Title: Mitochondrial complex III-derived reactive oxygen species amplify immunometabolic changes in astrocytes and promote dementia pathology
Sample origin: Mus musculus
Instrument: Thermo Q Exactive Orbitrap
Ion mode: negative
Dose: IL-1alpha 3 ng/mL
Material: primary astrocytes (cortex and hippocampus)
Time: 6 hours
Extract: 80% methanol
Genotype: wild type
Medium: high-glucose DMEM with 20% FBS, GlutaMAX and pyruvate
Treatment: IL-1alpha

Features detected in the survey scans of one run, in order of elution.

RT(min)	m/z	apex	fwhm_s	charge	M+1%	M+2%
5.41	172.830	2.8e4	121	-	-	-
5.43	174.023	8.0e4	15	-	-	-
5.47	188.035	6.4e4	15	-	-	-
5.49	114.936	3.3e4	12	-	-	-
5.49	234.065	2.4e4	12	-	-	-
5.54	118.969	9.1e4	127	-	-	-
5.54	341.018	3.1e4	72	-	-	-
5.54	160.907	2.7e4	37	-	-	-
5.56	260.981	3.7e4	90	-	-	-
5.58	234.080	2.1e5	14	1	12	-
5.58	340.987	5.1e4	115	-	-	-
5.60	194.046	4.3e4	18	-	-	-
5.67	114.936	3.3e4	7	-	-	-
5.67	405.023	2.9e4	92	-	-	-
5.67	268.140	2.5e4	10	-	-	-
5.71	186.113	1.4e5	14	1	11	-
5.73	146.028	3.6e4	14	-	-	-
5.76	117.056	3.4e5	17	1	6	-
5.76	202.051	2.2e5	16	1	14	-
5.76	113.049	2.5e4	16	-	-	-
5.78	328.151	4.6e4	14	-	-	-
5.78	302.027	2.6e4	83	-	-	-
5.80	176.038	7.5e4	18	-	-	-
5.80	383.029	5.7e4	71	-	-	-
5.80	199.097	3.1e4	31	-	-	-
5.82	181.009	1.7e5	245	-	-	-
5.82	303.023	2.6e4	74	-	-	-
5.84	195.114	4.9e4	16	-	-	-
5.86	258.984	7.5e4	123	-	-	-
5.91	203.002	3.0e4	19	-	-	-
5.93	147.066	1.1e5	16	-	-	-
5.93	208.065	5.8e4	13	-	-	-
5.95	114.936	3.3e4	12	-	-	-
5.99	116.972	2.5e5	229	-	-	-
5.99	465.032	5.1e4	69	-	-	-
5.99	263.012	3.5e4	108	-	-	-
5.99	141.022	3.2e4	34	-	-	-
6.02	133.992	9.0e4	14	-	-	-
6.04	243.062	3.1e5	16	1	10	-
6.04	201.017	5.6e4	31	-	-	-
